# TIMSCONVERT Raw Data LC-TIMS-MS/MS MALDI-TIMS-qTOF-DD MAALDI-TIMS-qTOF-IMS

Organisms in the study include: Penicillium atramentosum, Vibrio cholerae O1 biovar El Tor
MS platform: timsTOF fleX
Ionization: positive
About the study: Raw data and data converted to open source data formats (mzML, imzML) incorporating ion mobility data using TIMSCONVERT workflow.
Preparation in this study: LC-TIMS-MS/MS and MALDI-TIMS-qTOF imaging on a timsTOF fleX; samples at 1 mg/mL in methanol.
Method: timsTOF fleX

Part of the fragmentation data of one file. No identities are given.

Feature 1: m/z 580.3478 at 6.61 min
**+++, over 30%** 102.0678 103.0761 111.0560 117.0928 124.0486 124.0838 130.0491 139.0332 144.0641 146.0970 177.1105 193.0414 203.7782 205.1453 237.8126 239.1475 245.1450 246.1357 247.8045 257.8142 263.1548 272.8192 285.9218 287.1603 294.7046 315.6966 336.2043 351.1856 366.6901 368.1925 373.2066 412.9459 431.9092 503.2785 520.6985 565.5078

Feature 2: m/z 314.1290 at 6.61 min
**+++, over 30%** 297.1049 314.1290 314.1318
**++, 10 to 30%** 143.0739 298.1108
**+, up to 10%** 115.0532 115.0566 116.0605 116.0622 130.0689 142.0663 143.0720 143.0757 143.0833 154.0666 156.0837 158.0841 158.0861 158.0880 159.0891 181.0779 197.0736 221.0764 252.0816 256.0993 269.1098 270.1166 270.1192 271.1018 273.1038 281.0899 285.0860 286.1356 298.1135 298.1326 314.1262

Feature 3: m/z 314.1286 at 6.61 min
**+++, over 30%** 314.1318
**++, 10 to 30%** 314.1290
**+, up to 10%** 106.0673 115.0549 115.0566 115.0583 117.0569 128.0403 130.0671 130.0689 132.0844 143.0720 143.0776 144.0755 144.0774 148.0248 155.0627 157.0763 228.0836 241.0893 253.0887 269.1124 270.1140 271.0862 297.1021 297.1049 297.1076 297.1130 297.1457 298.1026 298.1081 298.1135 312.1101 312.1129 312.1212 312.1492

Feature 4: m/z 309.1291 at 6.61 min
**+++, over 30%** 273.1900 309.1300 309.1328
**++, 10 to 30%** 100.0772 107.0886 111.9638 116.0503 116.0554 165.0558 184.8355 207.9342 209.8916 250.8087 252.8022 263.2010 263.2112 270.1036 274.1939 275.0659 293.1522 309.1273
**+, up to 10%** 137.0632 198.1243 291.0725

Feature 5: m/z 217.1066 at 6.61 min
**+++, over 30%** 217.1070
**++, 10 to 30%** 138.9530 217.1094
**+, up to 10%** 132.9412 141.9702 144.9627 158.9237

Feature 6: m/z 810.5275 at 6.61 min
**+++, over 30%** 124.0838 131.0910 133.0870 133.0888
**++, 10 to 30%** 101.0613 102.0646 102.0678 102.0694 102.0710 117.0928 124.0820 127.0783 129.0939 131.0729 133.0834 133.0852 133.0925 134.0898 143.0739 147.1053 151.0879 177.1147 177.1168 279.1908 329.8887 417.2666 616.0627 631.4030 805.8364 810.5311
**+, up to 10%** 111.0743 408.9384 669.7548

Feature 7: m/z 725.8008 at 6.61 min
**+++, over 30%** 102.0694 103.0777 133.0870 133.0888 723.7925 724.1284
**++, 10 to 30%** 102.0678 103.0761 109.0765 117.0928 129.0921 133.0852 147.1015 177.1126 177.1147 180.1010 191.1250 197.1313 212.1343 221.1422 272.1749 290.1727 322.8828 323.2151 329.2174 346.8723 353.2349 414.2539 427.9347 723.4525 723.4567 723.7968 723.8095 724.1241 724.1327 724.1369

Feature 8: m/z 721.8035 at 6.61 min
**+++, over 30%** 102.0678 102.0694 117.0928 131.0910 133.0870 146.0951 721.8085
**++, 10 to 30%** 104.0797 109.0765 124.0820 124.0838 131.0892 133.0888 146.0932 161.1186 177.1126 177.1147 192.1378 293.6963 334.8930 366.7385 438.2874 447.7902 457.3037 462.8014 530.3491 575.3698 608.3756 657.7609 677.8644 693.7722 716.1306 716.4731 719.0981 720.2045 721.8042

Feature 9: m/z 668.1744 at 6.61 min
**+++, over 30%** 102.0678 102.0694 102.0710 105.0930 109.0781 118.0953 133.0870 133.0888 134.0916 177.1147 177.1168 191.1316 256.1752 257.1778 294.7018 315.2054 319.6821 328.2175 346.9989 360.8911 361.9846 370.9723 442.5389 496.8224 542.4081 587.3719 604.5929 661.0681 662.1086 666.0995
**++, 10 to 30%** 102.0774 377.2165 664.4244

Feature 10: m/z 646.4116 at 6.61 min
**+++, over 30%** 102.0710 109.0798 115.0447 131.0910 133.0870 133.0888 153.1050 175.1162 219.1258 280.1792 287.8328 319.2217 321.2210 323.2180 354.1859 369.2455 374.9090 401.2352 406.9308 412.2589 424.2487 460.8080 467.6618 471.3119 471.8094 493.2958 537.0115 558.6031 618.9018 633.4139 636.7192 640.6729 641.1650 641.4211 642.6584 642.6664

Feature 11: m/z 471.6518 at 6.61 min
**+++, over 30%** 97.0664 100.9930 102.0678 102.0694 131.0729 133.0870 133.0888 147.1015 173.1185 175.0994 177.1126 177.1147 182.1235 189.0465 190.1214 199.1064 203.1313 215.1301 221.1187 233.1615 246.1505 247.1383 259.1557 261.1566 261.1719 262.1304 279.1829 285.1794 287.7095 324.2131 353.7251 355.2365 424.7534 453.0724
**++, 10 to 30%** 124.0803 244.1291

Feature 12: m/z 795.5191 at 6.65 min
**+++, over 30%** 101.0613 102.0678 102.0694 109.0765 113.0600 124.0838 133.0870 133.0888 134.0916 795.5251
**++, 10 to 30%** 101.0597 102.0662 102.0710 103.0761 124.0855 131.0693 131.0928 133.0907 153.1050 160.1232 161.1206 173.1185 177.1147 197.1313 316.7223 350.8836 398.9088 415.2612 417.9480 449.2762 509.2555 608.7382 790.5187 790.5276 791.1764 795.5162

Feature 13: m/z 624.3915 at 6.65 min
**+++, over 30%** 102.0678 124.0803 124.0855 133.0852 133.0888 153.0718 198.0865 219.1235 270.0854 279.9465 289.1803 299.9252 301.8413 301.9401 310.1951 319.1907 323.2180 328.8820 339.9817 355.2068 355.8593 357.1960 403.9049 412.2975 415.2451 420.2481 424.2324 439.2407 441.7879 442.0005 443.7631 506.0688 516.3445 579.3415 620.1290 624.3823

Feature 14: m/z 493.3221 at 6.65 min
**+++, over 30%** 101.0629 133.0888 214.1137 233.1615 272.1749 287.6961
**++, 10 to 30%** 109.0765 117.0928 131.0892 138.0993 175.1162 195.1108 199.0953 204.1393 207.1556 209.1299 221.1375 224.8281 225.1315 226.1498 227.1633 231.1342 247.8941 254.1759 264.8495 279.8460 281.1667 293.8344 299.2059 304.2042 329.7251 349.2308 355.2246 357.9072 362.9895 411.2585

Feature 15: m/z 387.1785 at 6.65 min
**+++, over 30%** 105.0703 105.0720
**++, 10 to 30%** 105.0687
**+, up to 10%** 103.0553 103.0569 106.0754 119.0521 129.0580 260.0749 363.0768

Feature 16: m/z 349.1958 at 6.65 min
**+++, over 30%** 349.1954 349.1984
**++, 10 to 30%** 99.0066 105.0720 163.0661 227.1252 268.0920 303.1220 312.1492
**+, up to 10%** 280.2374

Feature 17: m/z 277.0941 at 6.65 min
**+++, over 30%** 277.0982
**++, 10 to 30%** 105.0460 128.9485 166.0684 180.0755 203.0683 204.0829 204.0852 205.0865 205.0887 259.0870 260.0978 277.0956
**+, up to 10%** 151.0724 176.0522 191.0595 204.0874

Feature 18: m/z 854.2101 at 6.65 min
**+++, over 30%** 102.0662 102.0694 124.0803 124.0820 133.0870 133.0888 854.2227
**++, 10 to 30%** 101.0629 104.0829 115.0752 115.0786 117.0928 129.0903 129.0921 131.0729 133.1016 134.0898 143.1003 146.0970 147.0996 153.1050 153.1070 159.1050 173.1206 177.1168 179.1225 221.1375 368.7385 429.9344 505.3368 549.3456 762.4826 824.5107 837.3518 851.8781 854.2181

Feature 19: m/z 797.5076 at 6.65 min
**+++, over 30%** 101.0613 102.0694 102.0710 129.0921 131.1091 133.0870 133.0888 133.0907 135.0724 146.0970 155.1020 165.0883 175.0994 447.2988 577.3654 643.7245 795.5162 795.5206 795.5251 795.8594
**++, 10 to 30%** 102.0662 102.0678 103.0761 144.0812 166.0928 177.1126 221.1328 280.6926 293.6963 359.2418 432.2935 459.2692 795.1953 795.4983 795.5340 795.8727

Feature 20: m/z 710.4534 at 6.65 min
**+++, over 30%** 101.0597 102.0678 102.0694 103.0761 109.0781 124.0803 133.0870 133.0888 153.1011 263.1420 346.2134 353.2379 362.2312 375.2456 396.9355 441.9540 542.0071 659.0665 708.1351 708.7870
**++, 10 to 30%** 116.0844 124.0838 125.0998 145.0788 226.1522 274.1808 279.1855 279.1935 318.8802 345.2202 382.9128 388.2531 402.2678 485.8170 520.3344 563.1202

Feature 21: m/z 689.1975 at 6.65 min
**+++, over 30%** 102.0694 133.0870 133.0888 354.2395 689.2053
**++, 10 to 30%** 101.0613 103.0745 103.0777 109.0781 133.0925 145.0883 166.0908 177.1168 197.1335 228.1456 241.1556 260.1208 262.9088 263.1702 269.8543 300.8619 301.2019 304.2015 309.1912 314.8829 337.7214 344.2285 356.2112 369.9077 400.9156 420.7861 435.5095 446.0497 479.5642 521.8351 600.1327

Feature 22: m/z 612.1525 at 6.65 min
**+++, over 30%** 102.0678 102.0694 124.0820 133.0852 133.0870 133.0888
**++, 10 to 30%** 103.0761 103.0777 109.0765 109.0781 117.0928 129.0957 135.1036 151.0860 177.1126 285.1928 290.8407 309.8779 329.7136 343.9647 348.2128 355.7252 358.2332 358.9005 360.8881 363.9898 374.2514 375.2303 376.2350 379.9992 390.7637 432.2804 451.9665 603.8898 609.1320 609.3856

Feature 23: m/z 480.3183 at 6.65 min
**+++, over 30%** 103.0777 109.0765 129.0921 131.0856 133.0870 147.0996 177.1168 212.1343 261.1540 283.1761 319.2189 330.7302 341.2182
**++, 10 to 30%** 101.0613 101.0629 118.0970 133.0888 177.1084 191.1337 213.1460 226.1498 241.1556 248.1629 265.1710 338.2328 343.2032 358.7059 380.7173 381.2571 382.7149 397.2504 399.2656 399.7962 402.2805 407.2209 411.2713

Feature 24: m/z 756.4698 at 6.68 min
**+++, over 30%** 101.0597 102.0694 103.0777 109.0781 113.0567 129.0921 129.0939 133.0870 133.0888 133.0907 177.1168 379.2542 381.9023 392.9189 410.0224 427.2811 468.3080 540.0149
**++, 10 to 30%** 101.0613 101.0629 102.0678 124.0855 134.0916 146.0970 177.1126 177.1189 314.2074 354.7334 404.7596 412.2718 412.9395 432.7733 482.8192 547.3621 750.9976 751.7946

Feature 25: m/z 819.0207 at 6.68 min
**+++, over 30%** 109.0781 133.0870 133.0888 133.0907 134.0916 381.7571 710.4372 817.0406 817.0451 817.0496 817.0541 817.0587 819.0157 819.0248
**++, 10 to 30%** 95.0499 99.0821 101.0613 107.0738 109.0765 116.0844 131.0910 151.0840 161.1186 206.1379 228.1504 242.1677 268.1645 341.7088 456.3174 597.3641 653.9244 673.4241 816.5573 817.0361 819.0112 819.0293

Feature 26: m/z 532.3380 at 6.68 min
**+++, over 30%** 101.0613 102.0678 133.0870 133.0888 146.0970 153.1050 177.1126 177.1168 177.1189 182.1299
**++, 10 to 30%** 101.0565 102.0710 103.0761 109.0765 124.0803 131.0711 131.0892 131.0910 133.0907 133.0925 134.0898 173.1185 177.1147 183.1015 189.1334 190.1236 191.1294 199.1287 206.1379 234.1495 234.8270 279.1855 309.1939 313.2138 324.2131 337.2279

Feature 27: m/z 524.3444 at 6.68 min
**+++, over 30%** 101.0597 103.0777 124.0820 124.0838 133.0870 133.0888 147.1034 160.1112 177.1126 177.1168 231.1486 242.1603 255.8288 258.1899 272.1749 287.6935 288.1976 289.8633 297.6853 367.2350 378.2300 401.9414 437.2756 472.8157
**++, 10 to 30%** 102.0694 117.0945 205.1295 221.1398 231.1246 252.1494 264.1607 338.8899 346.2428 362.2342 429.2760 442.7916

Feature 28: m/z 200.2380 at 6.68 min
**+++, over 30%** 200.2386 200.2408
**++, 10 to 30%** 116.1440
**+, up to 10%** 114.1279 116.1423

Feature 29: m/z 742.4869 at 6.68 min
**+++, over 30%** 133.0870 133.0888 147.1015 177.1126 293.1955
**++, 10 to 30%** 103.0761 109.0765 129.0903 131.0928 131.1091 133.0907 144.0812 191.1316 221.1422 222.1609 235.1565 286.6919 322.7181 337.2221 339.2303 345.7490 353.7370 356.2350 376.2504 390.2672 451.9531 545.3527 557.8713 564.8841 572.3792 587.7244 588.0538 669.6648 677.8685 705.3917 742.4948

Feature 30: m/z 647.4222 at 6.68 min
**+++, over 30%** 101.0613 103.0777 131.0693 131.0910 132.0699 133.0870 133.0888 285.8550 294.8592 309.8751 310.7130 353.2379 354.2424 396.7718 423.2793 431.9420 462.8082 501.9571 573.3815 580.7040 612.3657 625.3936 626.0538 632.7300 633.0838 633.4258 635.7466 638.7545 639.0900 639.7253 640.0611 640.0811 640.0851 640.4090 640.4130 641.1610

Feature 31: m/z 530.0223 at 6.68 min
**+++, over 30%** 101.0613 102.0678 103.0761 113.0583 117.0945 124.0820 133.0888 147.1111 166.0928 175.0953 175.1183 177.1147 182.1235 197.7841 199.0975 212.1528 216.1372 219.1469 253.1541 261.1617 264.8495 291.8468 292.1898 293.8642 299.1977 307.2048 307.9975 310.8662 321.7281 346.7075 352.9112 354.6977 381.2509 414.2249 427.5033 443.2839

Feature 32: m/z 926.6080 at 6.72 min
**+++, over 30%** 133.0870 133.0888 926.6046 926.6141
**++, 10 to 30%** 101.0597 101.0613 102.0694 103.0761 103.0777 108.0720 116.0861 117.0911 124.0820 124.0855 127.0766 129.0921 130.0960 131.0711 131.0729 131.1091 133.0907 147.1034 147.1053 151.0976 158.0960 173.0998 175.1141 177.1168 308.2166 541.8599 624.3981 762.9932 841.5182 926.5997 926.6093 926.6190

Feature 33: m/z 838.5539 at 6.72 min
**+++, over 30%** 102.0678 117.0928 117.0945 131.0729 131.0874 133.0870 133.0888 133.0907 134.0898 145.0883 146.0970 266.1859 630.9107 838.5503 838.5549 838.5594 838.5640
**++, 10 to 30%** 101.0629 103.0761 103.0793 103.0809 109.0765 113.0617 117.0962 124.0820 124.0838 127.0766 131.0928 131.1091 133.0979 151.1054 161.1186 173.1185 184.1208 427.2877 470.3141

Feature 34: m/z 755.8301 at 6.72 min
**+++, over 30%** 102.0694 109.0765 124.0838 133.0870 133.0888 133.0907 755.8297
**++, 10 to 30%** 101.0629 102.0678 102.0710 103.0761 113.0617 115.0769 124.0750 124.0803 129.0921 129.0939 134.0916 138.0993 143.1079 177.1147 221.1375 235.1565 374.2545 676.7540 750.4996 755.8209 755.8253 755.8340
**+, up to 10%** 103.0777 153.1050 177.1126 190.1214 252.1669 336.2072 485.3260

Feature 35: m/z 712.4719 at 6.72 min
**+++, over 30%** 133.0888 376.2442 428.2780 440.5200 451.6743 520.3344 647.7562
**++, 10 to 30%** 109.1045 117.0945 124.0803 131.1091 133.0870 177.1210 221.1375 235.1565 238.1685 331.7224 363.9054 404.7692 426.7815 437.9368 477.2829 495.3090 500.0188 548.3645 614.3890 617.7426 622.9222 664.4569 674.8725 705.9542 706.8026 707.4372 712.4772
**+, up to 10%** 146.0970 659.8944

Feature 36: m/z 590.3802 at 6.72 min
**+++, over 30%** 102.0694 124.0820 133.0852 133.0870 133.0888 177.1126 177.1147 177.1168 455.2885
**++, 10 to 30%** 102.0710 124.0838 131.0928 191.1294 191.1316 219.1445 221.1445 260.1768 263.7550 279.1802 291.1884 310.2090 312.1827 313.8882 336.9639 337.2250 340.2381 363.7305 373.2463 383.0056 393.7526 411.0085 421.9538 422.0188 427.2844 436.0703 527.3256

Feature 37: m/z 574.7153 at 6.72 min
**+++, over 30%** 102.0678 102.0710 109.0781 129.0921 133.0888 161.1186 173.1185 177.1147 177.1168 191.1294 191.1316 235.1541 235.1565 264.8495 274.1703 278.6920 278.8503 285.1874 300.1935 311.8701 323.9542 336.2159 342.2260 343.1973 344.2256 345.9782 348.8234 350.2179 362.2402 367.2319 374.2392 441.9507 500.8531 508.3038 534.3233 545.5705

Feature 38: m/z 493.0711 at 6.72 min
**+++, over 30%** 133.0870 133.0888 155.1040 168.1070 177.1147 248.1678
**++, 10 to 30%** 95.0529 97.0664 101.0597 102.0694 117.0911 131.0729 132.0935 138.0993 146.0951 168.1049 168.1111 177.1232 189.1139 191.1316 191.1359 219.1445 219.8071 222.1444 228.1504 241.8112 261.1719 263.1702 297.1947 323.2151 325.1984 367.2319 385.2417 385.2479 399.2624 444.2826

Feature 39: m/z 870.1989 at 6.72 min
**+++, over 30%** 102.0694 129.0921 129.0957 131.0747 133.0888 133.0907 134.0916 169.0282 177.1126 177.1147 177.1168 550.8652
**++, 10 to 30%** 99.0459 111.0843 173.1185 477.8182 514.9880 812.8362
**+, up to 10%** 566.3686 566.5792 591.4732

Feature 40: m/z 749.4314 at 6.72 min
**+++, over 30%** 124.0838 129.0921 133.0870 133.0888
**++, 10 to 30%** 101.0597 101.0613 102.0694 102.0710 109.0715 109.0765 109.0781 127.0730 127.0783 129.0939 131.0910 140.0973 175.1057 270.1841 273.1691 285.7000 293.6963 300.1853 337.8928 362.9173 381.2509 383.2530 388.7577 402.9431 457.7938 460.9606 481.3238 540.0186 594.0471 602.7253 613.3906 660.1055
